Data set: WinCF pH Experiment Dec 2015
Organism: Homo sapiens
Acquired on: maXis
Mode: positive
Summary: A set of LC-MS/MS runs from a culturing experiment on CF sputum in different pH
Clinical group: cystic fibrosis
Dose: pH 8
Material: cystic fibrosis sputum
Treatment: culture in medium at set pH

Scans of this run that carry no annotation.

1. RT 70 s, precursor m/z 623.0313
mz | RelativeIntensity
---: | ---:
623.0367 | 0.87
615.5371 | 0.17
558.0093 | 0.25
541.0053 | 0.22
540.0040 | 1.00
492.8507 | 0.23
488.9395 | 0.25
479.3036 | 0.28
478.9773 | 0.31
477.9839 | 0.49
471.0657 | 0.23
456.9860 | 0.29
434.2553 | 0.34
428.9730 | 0.30
415.9796 | 0.15
408.8461 | 0.22
389.9561 | 0.45
389.8148 | 0.39
370.9155 | 0.23
329.2056 | 0.28
321.1792 | 0.27
306.8427 | 0.41
271.0276 | 0.26
239.9682 | 0.39
169.1351 | 0.20
162.0977 | 0.37

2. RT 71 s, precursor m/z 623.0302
mz | RelativeIntensity
---: | ---:
623.0350 | 1.00
608.2099 | 0.20
599.8504 | 0.32
578.6044 | 0.19
558.0748 | 0.24
558.0330 | 0.22
540.0195 | 0.51
540.0020 | 0.27
534.1420 | 0.23
497.1274 | 0.22
489.9992 | 0.20
478.9857 | 0.20
477.9897 | 0.46
462.2534 | 0.18
444.5435 | 0.27
434.9513 | 0.27
428.9234 | 0.32
407.9059 | 0.19
394.9773 | 0.24
393.9704 | 0.21
357.9219 | 0.20
354.9307 | 0.32
354.8670 | 0.31
341.1609 | 0.23
337.9958 | 0.22
328.9206 | 0.17
328.1819 | 0.34
311.9407 | 0.36
201.1643 | 0.23
188.0653 | 0.30
184.9676 | 0.33
180.8889 | 0.33
168.0716 | 0.30
152.0607 | 0.30
149.9501 | 0.33
97.0266 | 0.27

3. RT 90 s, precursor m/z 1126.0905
mz | RelativeIntensity
---: | ---:
1009.6462 | 0.05
998.8423 | 0.07
973.7454 | 0.05
952.8911 | 0.08
950.3768 | 0.07
944.0017 | 0.04
923.0026 | 0.14
921.9969 | 0.08
856.4853 | 0.06
695.0699 | 0.04
629.9774 | 0.05
285.1450 | 0.08
251.1161 | 0.07
227.0795 | 0.09
207.0944 | 0.09
206.1200 | 0.05
206.0990 | 0.12
205.0949 | 1.00
190.1592 | 0.08
189.0692 | 0.07
188.0696 | 0.52
159.0946 | 0.10
146.0575 | 0.08
144.0811 | 0.08
132.0842 | 0.07
115.0142 | 0.12

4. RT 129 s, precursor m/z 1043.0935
mz | RelativeIntensity
---: | ---:
946.9720 | 0.06
945.9935 | 0.07
944.9972 | 0.07
944.0028 | 0.13
924.0135 | 0.09
923.0072 | 0.08
922.0010 | 0.07
913.4508 | 0.14
898.8199 | 0.08
847.9251 | 0.07
839.6445 | 0.06
773.5731 | 0.09
761.9672 | 0.12
750.8356 | 0.08
728.7808 | 0.10
722.8627 | 0.07
712.9025 | 0.11
711.6027 | 0.07
589.0124 | 0.11
239.1187 | 0.10
171.0612 | 0.13
138.9309 | 0.12
124.8722 | 0.10
122.0954 | 1.00
122.0567 | 0.56
106.0768 | 0.13
105.0707 | 0.43

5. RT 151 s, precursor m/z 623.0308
mz | RelativeIntensity
---: | ---:
623.0291 | 1.00
558.1071 | 0.26
545.9911 | 0.27
540.0754 | 0.34
522.0128 | 0.27
514.0676 | 0.27
511.9693 | 0.27
499.9898 | 0.34
495.7493 | 0.38
477.9850 | 0.26
475.0212 | 0.37
474.0858 | 0.37
466.8289 | 0.35
456.2253 | 0.26
455.9744 | 0.34
450.1731 | 0.28
431.9172 | 0.28
409.0344 | 0.34
369.2169 | 0.35
369.1787 | 0.40
348.0836 | 0.28
345.2004 | 0.46
330.0605 | 0.31
291.0464 | 0.36
217.0934 | 0.31
209.0500 | 0.33
181.0786 | 0.29
173.0795 | 0.44
163.0479 | 0.29
152.0513 | 0.55
136.0617 | 0.32
134.0102 | 0.33
117.0742 | 0.32
112.0496 | 0.31
110.0359 | 0.37
100.9063 | 0.29

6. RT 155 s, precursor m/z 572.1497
mz | RelativeIntensity
---: | ---:
528.2671 | 0.04
425.2005 | 0.03
410.7849 | 0.04
408.2263 | 0.04
408.0215 | 0.03
394.2183 | 0.03
361.9945 | 0.03
341.1712 | 0.03
337.1477 | 0.04
317.0424 | 0.04
282.0981 | 0.04
225.0887 | 0.04
224.0994 | 0.03
207.0728 | 0.04
197.0852 | 0.06
192.0690 | 0.04
186.1207 | 0.04
180.0873 | 0.04
171.0758 | 0.03
161.0537 | 0.04
155.0800 | 0.05
154.0555 | 0.03
153.0598 | 0.05
152.0556 | 1.00
143.0781 | 0.04
136.0589 | 0.10
136.0312 | 0.04
135.0286 | 0.16
129.1013 | 0.04
126.0678 | 0.04
117.9555 | 0.04
113.0569 | 0.03
112.0972 | 0.04
112.0486 | 0.05
109.0558 | 0.04
46.9751 | 0.04

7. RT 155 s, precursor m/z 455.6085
mz | RelativeIntensity
---: | ---:
434.1921 | 0.09
432.0531 | 0.08
421.1683 | 0.09
413.1897 | 0.08
409.2190 | 0.08
403.1651 | 0.08
395.3677 | 0.09
395.1938 | 0.09
394.0801 | 0.09
393.2164 | 0.08
380.2028 | 0.08
377.2239 | 0.08
346.0112 | 0.09
328.1524 | 0.09
304.0901 | 0.10
283.1307 | 0.08
282.1482 | 0.08
277.2046 | 0.09
254.0614 | 0.15
247.9754 | 0.11
245.1909 | 0.08
232.0812 | 0.08
216.0909 | 0.27
211.1446 | 0.08
187.0668 | 0.09
161.0620 | 0.17
153.0581 | 0.15
152.0559 | 1.00
138.0465 | 0.10
136.0619 | 0.46
135.0291 | 0.08
134.0975 | 0.08
126.0634 | 0.09
112.0493 | 0.20
99.0419 | 0.07
97.0269 | 0.07

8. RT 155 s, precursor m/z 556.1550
mz | RelativeIntensity
---: | ---:
542.2161 | 0.08
492.0775 | 0.10
480.9621 | 0.09
476.2390 | 0.08
472.2605 | 0.08
452.7112 | 0.11
396.1587 | 0.08
332.1039 | 0.09
331.1735 | 0.09
327.1772 | 0.11
320.9647 | 0.08
305.1067 | 0.09
280.9040 | 0.08
267.1073 | 0.08
258.1451 | 0.10
244.0809 | 0.08
225.0858 | 0.08
223.0175 | 0.08
216.0882 | 0.08
214.1362 | 0.08
207.0724 | 0.09
189.0859 | 0.09
182.0964 | 0.10
170.0771 | 0.10
169.1295 | 0.10
164.1207 | 0.14
157.1023 | 0.09
137.0665 | 0.13
136.0609 | 1.00
134.0354 | 0.09
129.0990 | 0.09
129.0719 | 0.08
123.9497 | 0.09
121.0827 | 0.10
110.0691 | 0.08
102.0577 | 0.08

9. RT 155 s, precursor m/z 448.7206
mz | RelativeIntensity
---: | ---:
425.6598 | 0.15
418.6711 | 0.13
403.1931 | 0.12
358.2108 | 0.13
345.9947 | 0.14
332.0713 | 0.12
329.1904 | 0.12
326.1927 | 0.14
314.0608 | 0.12
310.1485 | 0.12
290.1142 | 0.14
285.1581 | 0.14
275.0673 | 0.12
232.0808 | 0.34
231.1263 | 0.13
217.0772 | 0.14
216.1160 | 0.20
216.0881 | 0.28
204.0898 | 0.13
200.9959 | 0.13
187.0657 | 0.13
186.1153 | 0.13
152.0559 | 1.00
143.0781 | 0.21
137.0679 | 0.19
136.0621 | 0.99
135.0315 | 0.28
131.0807 | 0.11
131.0556 | 0.11
129.1013 | 0.12
128.0891 | 0.15
126.0634 | 0.12
112.0542 | 0.36
111.0367 | 0.11
104.0555 | 0.12
92.9772 | 0.18

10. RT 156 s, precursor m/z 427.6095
mz | RelativeIntensity
---: | ---:
411.1112 | 0.08
408.1580 | 0.06
401.2554 | 0.06
369.0867 | 0.07
368.0791 | 0.07
366.9016 | 0.06
347.0160 | 0.08
346.7124 | 0.06
332.0730 | 0.13
325.6651 | 0.08
320.1389 | 0.06
311.0138 | 0.06
299.0843 | 0.06
290.0566 | 0.08
242.0817 | 0.07
222.1336 | 0.07
222.0862 | 0.07
217.0892 | 0.08
216.0850 | 0.28
200.9863 | 0.06
192.0820 | 0.06
189.1569 | 0.06
175.0911 | 0.06
166.0518 | 0.06
161.0580 | 0.08
158.1055 | 0.08
155.0806 | 0.06
152.0557 | 0.17
145.1016 | 0.06
137.0648 | 0.15
136.0607 | 1.00
128.0765 | 0.10
116.0718 | 0.07
113.0527 | 0.12
112.0508 | 0.17
110.0712 | 0.08

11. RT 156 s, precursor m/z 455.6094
mz | RelativeIntensity
---: | ---:
415.2369 | 0.08
405.2834 | 0.12
387.7090 | 0.09
376.2168 | 0.12
371.0715 | 0.08
367.6673 | 0.09
362.0853 | 0.10
359.7551 | 0.09
345.0671 | 0.12
328.0948 | 0.10
290.0464 | 0.08
283.1508 | 0.11
260.0298 | 0.10
244.1181 | 0.09
235.1105 | 0.10
232.0864 | 0.12
229.1148 | 0.10
227.0635 | 0.09
227.0313 | 0.10
225.0825 | 0.08
216.0862 | 0.15
207.0769 | 0.11
201.0934 | 0.08
193.0841 | 0.12
179.0856 | 0.10
169.1037 | 0.10
161.0567 | 0.10
155.0781 | 0.09
153.9982 | 0.08
152.0556 | 1.00
148.0377 | 0.10
141.1089 | 0.08
136.0608 | 0.29
135.0268 | 0.08
112.0532 | 0.27
110.0670 | 0.08

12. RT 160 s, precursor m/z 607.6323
mz | RelativeIntensity
---: | ---:
605.6967 | 0.10
590.1177 | 0.07
553.0932 | 0.08
508.0813 | 0.08
501.1996 | 0.08
492.0702 | 0.18
464.9538 | 0.09
449.9663 | 0.07
426.0129 | 0.13
422.1891 | 0.11
414.1038 | 0.09
403.1455 | 0.08
403.0936 | 0.08
403.0337 | 0.07
401.0965 | 0.12
394.0816 | 0.10
385.0794 | 0.09
348.0613 | 0.12
334.0851 | 0.09
293.2345 | 0.09
232.0757 | 0.10
222.9731 | 0.08
216.0834 | 0.07
207.1000 | 0.07
183.0931 | 0.11
179.0592 | 0.08
174.0404 | 0.11
154.0625 | 0.11
153.0592 | 0.09
152.0564 | 1.00
145.0491 | 0.09
143.0782 | 0.09
138.0606 | 0.10
136.0615 | 0.50
132.1001 | 0.08
112.0510 | 0.20

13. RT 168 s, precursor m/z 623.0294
mz | RelativeIntensity
---: | ---:
623.0358 | 0.37
606.1271 | 0.49
584.3367 | 0.50
560.0058 | 0.33
540.0059 | 0.45
522.8577 | 0.35
477.0682 | 0.35
475.9876 | 0.40
456.2244 | 0.36
424.0168 | 0.40
417.0783 | 0.49
379.1687 | 0.61
374.9611 | 0.33
357.0268 | 0.40
321.9307 | 0.36
319.1332 | 0.32
308.9908 | 0.35
305.0513 | 0.35
304.9402 | 0.32
303.0962 | 0.48
296.1556 | 0.37
286.1404 | 0.52
243.1067 | 0.49
229.9281 | 0.53
222.9315 | 0.33
216.0839 | 0.34
204.0871 | 0.51
175.1175 | 0.70
173.0899 | 0.53
152.0569 | 0.60
145.0442 | 0.32
138.0605 | 0.34
136.0587 | 1.00
123.1168 | 0.36
116.0761 | 0.63
112.0494 | 0.81

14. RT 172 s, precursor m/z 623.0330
mz | RelativeIntensity
---: | ---:
623.0241 | 0.39
620.3196 | 0.43
610.9086 | 0.41
540.0198 | 0.57
509.2470 | 0.54
478.9895 | 0.39
461.2405 | 0.32
456.2107 | 0.57
449.9031 | 0.34
410.2334 | 0.35
373.9572 | 0.32
365.1220 | 0.46
362.9259 | 0.55
351.9628 | 0.46
343.1572 | 0.32
332.2165 | 0.53
322.0557 | 0.39
315.1753 | 0.35
311.1263 | 0.36
305.0445 | 0.42
296.8712 | 0.39
286.1357 | 0.77
284.2124 | 0.50
243.1254 | 0.42
194.0994 | 0.48
192.0829 | 0.34
173.1292 | 0.33
172.0767 | 0.36
168.0018 | 0.57
161.0563 | 0.40
152.0569 | 1.00
144.0596 | 0.48
138.0536 | 0.43
136.0628 | 0.46
133.0821 | 0.53
112.0520 | 0.44

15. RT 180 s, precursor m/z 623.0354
mz | RelativeIntensity
---: | ---:
623.0296 | 1.00
600.4535 | 0.33
577.3324 | 0.30
539.9968 | 0.29
536.6436 | 0.52
527.9614 | 0.22
516.0842 | 0.36
513.1349 | 0.26
475.1164 | 0.34
457.2061 | 0.25
456.2060 | 0.52
432.7769 | 0.21
370.1724 | 0.21
341.1494 | 0.36
286.1427 | 0.34
284.0415 | 0.40
278.8522 | 0.22
271.1449 | 0.35
216.0927 | 0.20
207.0685 | 0.32
192.0718 | 0.28
143.1163 | 0.33
112.0509 | 0.41

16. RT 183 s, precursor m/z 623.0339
mz | RelativeIntensity
---: | ---:
623.0376 | 1.00
619.9187 | 0.50
613.7668 | 0.17
558.1165 | 0.24
558.0132 | 0.55
540.0801 | 0.38
539.9969 | 0.32
528.1899 | 0.20
519.9392 | 0.23
508.8524 | 0.24
508.2517 | 0.29
490.9188 | 0.30
482.2320 | 0.26
477.9850 | 0.30
452.8047 | 0.30
438.8901 | 0.26
435.1458 | 0.15
413.0931 | 0.20
410.2455 | 0.20
383.2093 | 0.14
379.0295 | 0.20
378.9212 | 0.32
374.9381 | 0.23
365.9582 | 0.28
295.0142 | 0.19
255.1009 | 0.52
253.0950 | 0.20
216.0840 | 0.24
198.2060 | 0.26
136.0649 | 0.34
135.0016 | 0.41

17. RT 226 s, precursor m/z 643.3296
mz | RelativeIntensity
---: | ---:
627.8827 | 0.07
580.4840 | 0.06
579.2968 | 0.07
549.2517 | 0.07
530.2336 | 0.07
513.2502 | 0.09
512.2249 | 0.12
488.2264 | 0.06
415.1784 | 0.17
392.9720 | 0.08
387.1934 | 0.11
381.1259 | 0.06
358.1995 | 0.09
342.1277 | 0.16
340.1805 | 0.07
312.1613 | 0.07
302.0931 | 0.12
286.1392 | 0.37
263.1454 | 0.08
245.0718 | 0.12
231.1565 | 0.07
230.1567 | 0.06
229.1540 | 1.00
228.1019 | 0.08
227.0972 | 0.07
209.0929 | 0.07
204.0870 | 0.08
200.0995 | 0.07
190.0795 | 0.07
186.0801 | 0.06
183.1486 | 0.08
171.1209 | 0.07
152.0775 | 0.08
138.0577 | 0.08
136.0637 | 0.14
132.1056 | 0.08

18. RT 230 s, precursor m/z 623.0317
mz | RelativeIntensity
---: | ---:
623.0316 | 1.00
593.2362 | 0.31
587.0210 | 0.28
562.8223 | 0.34
561.3047 | 0.30
558.0080 | 0.24
547.9062 | 0.22
543.8143 | 0.38
540.0013 | 0.58
491.0417 | 0.26
490.3856 | 0.33
477.9875 | 0.47
476.0005 | 0.25
458.8055 | 0.29
449.1315 | 0.24
449.0767 | 0.28
448.8914 | 0.23
444.8445 | 0.24
438.5004 | 0.35
431.9912 | 0.31
429.1779 | 0.31
422.8059 | 0.30
401.2077 | 0.27
391.9756 | 0.23
388.0183 | 0.34
360.1360 | 0.24
340.1585 | 0.26
266.9872 | 0.30
239.1000 | 0.27
226.1605 | 0.25
218.0843 | 0.29
216.0926 | 0.30
175.0806 | 0.30
165.0592 | 0.35
162.9945 | 0.30
155.0435 | 0.26

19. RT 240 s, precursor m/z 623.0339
mz | RelativeIntensity
---: | ---:
623.0322 | 0.61
603.2725 | 0.63
587.1564 | 0.79
587.0311 | 0.71
558.0179 | 0.80
546.2745 | 0.60
507.0110 | 0.79
477.9981 | 0.80
476.7689 | 0.60
463.2151 | 0.61
454.0831 | 0.84
451.6505 | 1.00
444.8868 | 0.59
397.1053 | 0.59
370.9608 | 0.64
363.0433 | 0.60
361.2841 | 0.81
353.1125 | 0.73
337.1991 | 0.76
330.9459 | 0.69
324.0065 | 0.93
322.8446 | 0.63
312.2669 | 0.60
303.1482 | 0.90
297.2207 | 0.64
291.9288 | 0.61
261.0954 | 0.77
259.1013 | 0.81
245.1600 | 0.60
242.1964 | 0.93
241.0901 | 0.73
233.1285 | 0.87
147.1105 | 0.79
142.9380 | 0.64
136.0800 | 0.67
136.0615 | 0.76

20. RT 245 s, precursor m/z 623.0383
mz | RelativeIntensity
---: | ---:
621.2804 | 0.62
621.2358 | 0.62
621.1763 | 0.64
620.7900 | 1.00
591.1708 | 0.73
560.2882 | 0.68
545.3223 | 0.64
538.2336 | 0.82
532.7042 | 0.86
522.1580 | 0.83
510.0907 | 0.92
495.2801 | 0.62
491.2667 | 0.65
471.6648 | 0.97
462.7188 | 0.85
412.9557 | 0.67
411.7204 | 0.86
381.1805 | 0.94
343.1129 | 0.83
329.1221 | 0.62
302.9820 | 0.74
278.1157 | 0.74
270.1115 | 0.77
243.1254 | 0.99
219.1161 | 0.64
218.1109 | 0.62
209.1131 | 0.83
209.0930 | 0.77
204.0885 | 0.82
203.0972 | 0.77
186.1236 | 0.85
186.0829 | 0.97
183.1442 | 0.67
181.0491 | 0.68
166.0876 | 0.70
155.0807 | 0.64

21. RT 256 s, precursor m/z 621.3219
mz | RelativeIntensity
---: | ---:
587.3200 | 0.46
548.8934 | 0.43
538.5703 | 0.50
518.3265 | 0.45
489.0485 | 0.42
477.1508 | 0.44
475.1467 | 0.49
466.1504 | 0.43
433.1988 | 0.46
407.2271 | 0.44
405.2124 | 1.00
403.1614 | 0.46
388.2810 | 0.58
370.3139 | 0.50
346.1021 | 0.53
331.9375 | 0.42
320.9934 | 0.46
320.1252 | 0.72
320.0751 | 0.57
317.1795 | 0.48
309.1866 | 0.48
305.0548 | 0.49
286.1375 | 0.70
285.2321 | 0.49
235.1025 | 0.46
226.1726 | 0.48
226.0739 | 0.44
191.0593 | 0.45
167.0883 | 0.63
155.0845 | 0.49
136.0614 | 0.49
120.0821 | 0.73
120.0547 | 0.42
112.0847 | 0.55
101.0682 | 0.50
99.0954 | 0.49

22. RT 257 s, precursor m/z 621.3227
mz | RelativeIntensity
---: | ---:
565.1266 | 0.54
512.0052 | 0.60
489.9459 | 0.45
466.1334 | 0.45
465.3140 | 0.47
433.2278 | 0.53
415.1887 | 0.64
410.1690 | 0.47
389.1826 | 0.61
365.7034 | 0.54
357.0693 | 0.54
337.1517 | 0.51
330.1400 | 0.45
320.1229 | 0.74
270.0070 | 0.51
263.0231 | 0.48
261.1725 | 0.49
256.2643 | 0.43
235.1208 | 0.44
227.1663 | 0.53
216.1015 | 0.51
200.1391 | 0.51
190.0933 | 0.43
189.1201 | 0.46
187.1420 | 0.56
185.1648 | 0.44
184.0708 | 0.46
173.0612 | 0.64
159.0909 | 0.52
145.0443 | 0.43
137.0813 | 0.44
136.0777 | 0.59
129.0992 | 1.00
127.0542 | 0.45
126.0523 | 0.65
112.0489 | 0.63

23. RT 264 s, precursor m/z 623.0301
mz | RelativeIntensity
---: | ---:
623.0363 | 1.00
567.8097 | 0.44
565.1128 | 0.37
558.0135 | 0.55
540.0082 | 0.72
519.9984 | 0.37
504.2576 | 0.40
476.7561 | 0.33
475.9968 | 0.37
467.1772 | 0.38
466.8722 | 0.34
465.1899 | 0.34
465.0312 | 0.40
458.9509 | 0.38
455.9889 | 0.35
448.7825 | 0.36
433.1494 | 0.45
426.8055 | 0.45
416.2225 | 0.38
415.2457 | 0.34
386.1181 | 0.47
365.9660 | 0.52
354.6946 | 0.38
351.9779 | 0.34
323.2593 | 0.50
319.6665 | 0.33
271.9247 | 0.45
270.1476 | 0.33
217.1140 | 0.34
187.1068 | 0.34
180.8968 | 0.48
147.0769 | 0.41
146.0637 | 0.41
143.1164 | 0.41
136.0585 | 0.49
112.0427 | 0.43

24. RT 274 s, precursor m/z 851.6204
mz | RelativeIntensity
---: | ---:
851.6138 | 1.00
850.0536 | 0.18
849.1580 | 0.09
844.1719 | 0.11
843.8600 | 0.18
838.1124 | 0.11
816.0109 | 0.12
809.0071 | 0.09
807.9991 | 0.20
791.8926 | 0.09
754.2763 | 0.12
754.1890 | 0.09
753.1793 | 0.11
746.6521 | 0.12
703.3062 | 0.08
670.9377 | 0.20
648.8065 | 0.08
637.4382 | 0.14
631.0600 | 0.11
616.8928 | 0.10
602.2473 | 0.07
565.2444 | 0.10
563.9832 | 0.09
510.7193 | 0.08
495.8774 | 0.09
483.9751 | 0.13
452.6732 | 0.11
387.1457 | 0.10
228.1680 | 0.13
219.1366 | 0.18
203.1028 | 0.13
173.0925 | 0.10
132.1023 | 0.10
129.1104 | 0.14

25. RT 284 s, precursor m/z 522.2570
mz | RelativeIntensity
---: | ---:
484.0412 | 0.13
480.4789 | 0.15
471.2409 | 0.12
442.4792 | 0.17
417.1924 | 0.14
404.1722 | 0.12
402.9382 | 0.13
396.4085 | 0.15
385.9618 | 0.19
375.8974 | 0.13
371.1885 | 0.16
366.2360 | 0.14
364.9019 | 0.12
355.1777 | 0.17
347.1942 | 0.13
340.9624 | 0.15
327.1720 | 0.13
326.1731 | 0.20
319.2330 | 0.14
304.1511 | 0.26
303.1511 | 0.22
302.1903 | 0.13
302.1469 | 1.00
301.1165 | 0.14
293.2143 | 0.13
292.9998 | 0.14
286.1062 | 0.13
246.1759 | 0.23
228.1112 | 0.13
227.0999 | 0.25
216.8680 | 0.14
188.0679 | 0.34
183.0986 | 0.13
141.0974 | 0.14
129.0986 | 0.14
120.0831 | 0.14

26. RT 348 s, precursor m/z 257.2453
mz | RelativeIntensity
---: | ---:
253.1391 | 0.08
253.0979 | 0.07
242.1498 | 0.07
228.1289 | 0.08
210.8818 | 0.09
200.1079 | 0.13
198.0939 | 0.09
197.0796 | 0.10
195.9315 | 0.08
190.9328 | 0.09
186.0901 | 0.48
185.0849 | 0.11
182.0910 | 0.07
176.0688 | 0.08
175.0621 | 0.14
172.2174 | 0.10
172.0716 | 0.26
162.0547 | 0.16
160.0260 | 0.06
159.0664 | 1.00
158.0755 | 0.09
147.1058 | 0.07
146.0595 | 0.08
144.0437 | 0.17
141.0665 | 0.08
140.9225 | 0.07
138.0862 | 0.08
136.0822 | 0.08
135.1146 | 0.08
135.0777 | 0.06
130.0630 | 0.08
119.0158 | 0.09
116.0654 | 0.09
107.0905 | 0.06
105.0677 | 0.08
98.9766 | 0.10

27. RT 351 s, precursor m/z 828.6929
mz | RelativeIntensity
---: | ---:
811.6664 | 0.07
733.0905 | 0.09
691.0758 | 0.08
678.4972 | 0.09
649.6255 | 0.13
648.6249 | 0.10
636.0786 | 0.07
633.6400 | 0.09
631.7690 | 0.08
630.6108 | 0.19
618.6170 | 0.08
579.8232 | 0.09
544.2362 | 0.07
501.2437 | 0.07
496.7718 | 0.11
489.9322 | 0.07
484.2811 | 0.08
445.1212 | 0.08
437.1924 | 0.07
417.1349 | 0.07
413.2584 | 0.07
411.2362 | 0.08
393.1690 | 0.07
384.3983 | 0.10
332.1111 | 0.08
329.1687 | 0.08
282.2750 | 0.14
279.1409 | 0.10
264.2665 | 0.38
213.0757 | 0.08
212.2002 | 0.08
187.1527 | 0.11
184.0729 | 1.00
168.0686 | 0.09
119.0895 | 0.13
103.1248 | 0.11

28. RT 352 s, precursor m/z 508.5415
mz | RelativeIntensity
---: | ---:
508.5439 | 1.00
423.0551 | 0.15
410.3256 | 0.10
406.9700 | 0.11
397.1682 | 0.10
382.0306 | 0.10
373.9106 | 0.08
360.9891 | 0.09
360.8002 | 0.09
352.9626 | 0.08
345.1815 | 0.08
344.9231 | 0.09
325.2849 | 0.10
321.2068 | 0.12
319.2254 | 0.08
310.9296 | 0.10
309.2808 | 0.08
305.0372 | 0.10
290.1514 | 0.09
283.1942 | 0.10
282.3051 | 0.11
265.0773 | 0.08
259.1298 | 0.09
256.2577 | 0.11
244.2610 | 0.09
230.0907 | 0.09
228.9613 | 0.09
221.1451 | 0.08
206.0655 | 0.10
194.9948 | 0.08
169.1579 | 0.10
154.0376 | 0.10
130.1083 | 0.10
123.0836 | 0.16
120.0895 | 0.09
111.0431 | 0.08

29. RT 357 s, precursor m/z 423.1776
mz | RelativeIntensity
---: | ---:
421.2554 | 0.12
411.9175 | 0.11
402.1954 | 0.13
364.1230 | 0.08
349.1372 | 0.10
346.9305 | 0.12
341.1956 | 0.11
329.1937 | 0.12
324.2458 | 0.09
323.1870 | 0.14
296.1108 | 0.11
295.1826 | 0.16
282.9733 | 0.10
270.1339 | 0.10
265.1451 | 0.09
255.1291 | 0.15
241.0588 | 0.19
239.1121 | 0.10
236.0572 | 0.09
230.8511 | 0.10
230.2082 | 0.12
227.1449 | 0.08
210.0770 | 0.08
204.0442 | 0.09
200.1837 | 0.11
186.0718 | 0.12
184.0705 | 0.10
169.0312 | 0.09
160.9501 | 0.09
144.9388 | 0.09
142.9386 | 1.00
133.0681 | 0.22
130.1423 | 0.10
115.0417 | 0.10
104.1061 | 0.10
93.0711 | 0.11

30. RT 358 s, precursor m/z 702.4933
mz | RelativeIntensity
---: | ---:
522.2664 | 0.03
490.8080 | 0.04
455.2056 | 0.03
443.1644 | 0.03
440.9325 | 0.04
439.1435 | 0.03
430.1047 | 0.03
420.2180 | 0.04
418.1767 | 0.04
407.3750 | 0.03
401.2074 | 0.03
339.2899 | 0.03
338.2727 | 0.03
337.1110 | 0.03
319.3141 | 0.04
318.2953 | 0.03
304.2248 | 0.04
303.2314 | 0.04
290.2964 | 0.04
289.2926 | 0.17
289.2478 | 0.03
289.1295 | 0.04
288.2881 | 1.00
286.8927 | 0.03
285.2821 | 0.04
279.1640 | 0.03
267.1494 | 0.04
242.2363 | 0.05
239.1460 | 0.03
185.0805 | 0.12
185.0509 | 0.03
184.0722 | 0.35
184.0031 | 0.03
177.1065 | 0.03
135.0799 | 0.03
119.0829 | 0.03

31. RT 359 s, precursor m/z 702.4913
mz | RelativeIntensity
---: | ---:
642.2703 | 0.06
571.0867 | 0.06
563.5298 | 0.06
518.2491 | 0.07
517.1229 | 0.06
441.3042 | 0.08
437.1909 | 0.18
427.4744 | 0.08
420.9684 | 0.05
419.1932 | 0.06
415.2166 | 0.06
361.8356 | 0.07
353.1120 | 0.08
338.2728 | 0.05
335.1576 | 0.08
317.3209 | 0.05
304.2287 | 0.05
303.2266 | 0.06
302.9540 | 0.08
299.0292 | 0.05
292.9619 | 0.05
290.2936 | 0.07
289.2913 | 0.25
288.2892 | 1.00
287.2701 | 0.05
281.1326 | 0.07
237.1183 | 0.08
186.0739 | 0.07
185.0780 | 0.05
184.0716 | 0.47
175.0306 | 0.08
166.0875 | 0.06
142.9402 | 0.07
136.1286 | 0.10
119.0845 | 0.11
53.0215 | 0.06

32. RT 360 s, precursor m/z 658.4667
mz | RelativeIntensity
---: | ---:
621.3244 | 0.12
602.2274 | 0.13
583.1787 | 0.13
517.6971 | 0.12
501.7644 | 0.11
500.7096 | 0.13
478.9933 | 0.13
468.8665 | 0.11
444.1612 | 0.12
438.2110 | 0.12
401.9007 | 0.11
365.0988 | 0.11
351.3324 | 0.11
351.2057 | 0.11
332.2995 | 0.14
330.0023 | 0.13
321.0109 | 0.10
307.2285 | 0.13
303.2315 | 0.15
288.2852 | 0.11
266.2859 | 0.13
264.2687 | 0.14
260.0169 | 0.11
245.2662 | 0.19
244.2622 | 1.00
242.2828 | 0.16
242.2363 | 0.11
240.1370 | 0.14
234.8707 | 0.11
230.8845 | 0.10
168.0634 | 0.11
166.9135 | 0.10
134.9644 | 0.11
133.1072 | 0.14
133.0819 | 0.10
120.0807 | 0.12

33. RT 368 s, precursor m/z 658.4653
mz | RelativeIntensity
---: | ---:
644.4738 | 0.06
599.3622 | 0.05
580.0720 | 0.08
562.0913 | 0.07
513.1884 | 0.07
500.1848 | 0.07
488.4591 | 0.06
468.2683 | 0.05
448.8533 | 0.05
441.8514 | 0.11
437.1877 | 0.16
424.1311 | 0.07
402.1159 | 0.09
365.3077 | 0.06
353.0186 | 0.08
350.1893 | 0.05
341.1747 | 0.08
288.1704 | 0.06
272.8725 | 0.08
272.2817 | 0.05
269.2102 | 0.10
250.1054 | 0.05
245.2690 | 0.25
244.3013 | 0.07
244.2622 | 1.00
244.1677 | 0.05
242.2817 | 0.18
239.1430 | 0.08
225.0914 | 0.08
203.0658 | 0.05
184.1704 | 0.07
184.0748 | 0.12
161.0914 | 0.05
160.1240 | 0.06
138.0558 | 0.07
119.0830 | 0.08

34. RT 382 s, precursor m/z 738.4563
mz | RelativeIntensity
---: | ---:
603.9457 | 0.05
586.2214 | 0.06
567.2971 | 0.05
554.2526 | 0.06
462.0087 | 0.05
456.2157 | 0.05
452.2669 | 0.05
449.8899 | 0.05
439.1992 | 0.14
438.3149 | 0.05
438.1949 | 0.33
437.2644 | 0.07
437.1924 | 1.00
429.2600 | 0.05
412.2646 | 0.06
407.1664 | 0.05
385.0750 | 0.05
357.1955 | 0.05
351.2056 | 0.06
345.1888 | 0.05
344.3177 | 0.06
343.9231 | 0.06
325.3221 | 0.05
324.2446 | 0.09
319.0868 | 0.05
316.3300 | 0.07
310.3042 | 0.06
309.3261 | 0.07
262.8777 | 0.07
261.2203 | 0.05
185.0711 | 0.05
184.0740 | 0.31
173.1290 | 0.06
171.1182 | 0.06
130.1060 | 0.07
116.0739 | 0.06

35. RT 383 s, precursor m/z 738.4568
mz | RelativeIntensity
---: | ---:
734.6094 | 0.10
733.0958 | 0.12
689.6603 | 0.15
618.2906 | 0.10
601.5300 | 0.10
571.9660 | 0.11
569.1833 | 0.12
554.2013 | 0.16
549.0980 | 0.11
514.2383 | 0.10
500.3050 | 0.12
446.1829 | 0.10
441.8223 | 0.11
438.2970 | 0.13
438.1965 | 0.36
437.1918 | 1.00
423.2515 | 0.10
421.8784 | 0.13
415.2126 | 0.11
365.2736 | 0.10
338.1064 | 0.12
327.3353 | 0.14
325.3208 | 0.15
324.2639 | 0.12
323.2159 | 0.14
322.2766 | 0.10
316.2312 | 0.10
309.1969 | 0.14
298.9193 | 0.10
287.1522 | 0.14
257.2260 | 0.12
245.0601 | 0.11
185.0835 | 0.14
184.0717 | 0.79
125.1054 | 0.11
125.0032 | 0.11

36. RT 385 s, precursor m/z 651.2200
mz | RelativeIntensity
---: | ---:
649.4377 | 0.04
604.9525 | 0.04
563.3786 | 0.04
552.4101 | 0.05
527.0567 | 0.04
493.3216 | 0.04
486.3173 | 0.04
472.2386 | 0.04
446.1617 | 0.04
441.1496 | 0.04
434.7719 | 0.05
430.0923 | 0.04
383.3021 | 0.04
373.2496 | 0.04
371.1709 | 0.04
365.1367 | 0.05
351.1795 | 0.05
339.2460 | 0.08
339.1161 | 0.11
338.1630 | 0.05
338.1094 | 0.16
337.2023 | 0.04
337.1029 | 1.00
323.2801 | 0.05
316.0437 | 0.04
299.2526 | 0.04
295.0513 | 0.04
272.2095 | 0.04
264.2643 | 0.04
243.1034 | 0.04
234.0548 | 0.05
185.0753 | 0.05
151.1449 | 0.05
129.1035 | 0.04
118.0828 | 0.04
103.1267 | 0.04

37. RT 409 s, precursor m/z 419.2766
mz | RelativeIntensity
---: | ---:
419.2764 | 1.00
377.1465 | 0.17
360.1622 | 0.18
357.2316 | 0.17
341.2004 | 0.17
339.2206 | 0.35
337.1986 | 0.27
333.7033 | 0.27
318.9909 | 0.16
315.2137 | 0.16
296.2922 | 0.18
293.1320 | 0.17
288.1568 | 0.23
286.3139 | 0.16
265.2650 | 0.16
260.1611 | 0.21
248.1475 | 0.18
222.8689 | 0.20
198.9733 | 0.16
184.0758 | 0.38
182.1633 | 0.16
181.0355 | 0.21
172.1339 | 0.26
155.0038 | 0.16
151.1009 | 0.18
147.1103 | 0.16
143.1066 | 0.18
142.0621 | 0.16
133.0980 | 0.16
127.0495 | 0.22
112.0466 | 0.18
112.0025 | 0.19
105.0769 | 0.22
104.1081 | 0.18
97.9941 | 0.17
93.0155 | 0.19

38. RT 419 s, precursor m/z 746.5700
mz | RelativeIntensity
---: | ---:
685.8283 | 0.11
661.3223 | 0.11
616.6011 | 0.19
606.5484 | 0.19
605.5466 | 0.58
604.5413 | 0.29
603.5371 | 0.39
601.5231 | 0.12
598.2920 | 0.12
596.0719 | 0.12
539.9778 | 0.12
515.3297 | 0.14
469.2066 | 0.12
464.3062 | 0.16
431.9042 | 0.11
423.7587 | 0.18
422.2418 | 0.12
401.3907 | 0.12
387.2863 | 0.15
366.1289 | 0.12
365.1535 | 0.12
355.3730 | 0.11
351.2877 | 0.13
339.2827 | 0.12
319.2289 | 0.14
267.2663 | 0.14
264.2622 | 0.12
223.1985 | 0.12
204.0812 | 0.18
199.1389 | 0.13
185.0737 | 0.11
184.0729 | 1.00
177.1621 | 0.11
165.1665 | 0.12
104.1021 | 0.13
95.0860 | 0.11

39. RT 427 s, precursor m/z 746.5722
mz | RelativeIntensity
---: | ---:
652.3755 | 0.08
609.1450 | 0.05
606.6334 | 0.06
606.5575 | 0.16
605.5497 | 0.28
603.5397 | 0.16
546.3500 | 0.06
533.1486 | 0.06
507.2608 | 0.06
504.2967 | 0.06
482.1832 | 0.07
471.7980 | 0.09
431.3093 | 0.05
419.1785 | 0.11
418.3170 | 0.07
400.3278 | 0.06
391.2986 | 0.07
387.6539 | 0.06
359.2083 | 0.06
337.2764 | 0.06
327.3856 | 0.07
320.1316 | 0.06
291.2223 | 0.07
284.1718 | 0.06
265.2520 | 0.15
264.2815 | 0.09
229.0304 | 0.06
204.0811 | 0.10
204.0613 | 0.09
185.0763 | 0.15
184.0722 | 1.00
183.2139 | 0.09
167.8006 | 0.06
135.1145 | 0.07
131.0828 | 0.09
122.0931 | 0.06

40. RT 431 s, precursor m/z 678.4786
mz | RelativeIntensity
---: | ---:
678.4690 | 0.30
661.4460 | 0.23
509.3000 | 0.16
482.3359 | 0.13
395.1697 | 0.16
381.1371 | 0.12
337.1218 | 0.14
336.1297 | 0.15
335.2568 | 0.18
335.2155 | 0.14
327.7129 | 0.17
322.2442 | 0.12
301.1365 | 0.13
291.2295 | 0.60
289.2646 | 0.14
273.2336 | 0.15
261.0307 | 0.12
253.1483 | 0.14
248.2068 | 0.23
247.2022 | 0.34
246.1971 | 0.12
244.1583 | 0.14
221.1343 | 0.27
209.1132 | 0.12
191.1089 | 0.13
189.0912 | 0.12
184.0716 | 0.62
177.1120 | 0.47
175.0990 | 0.18
173.0923 | 0.14
138.0574 | 0.13
134.0894 | 0.12
133.0856 | 1.00
121.0656 | 0.36
117.0869 | 0.13
113.1371 | 0.12
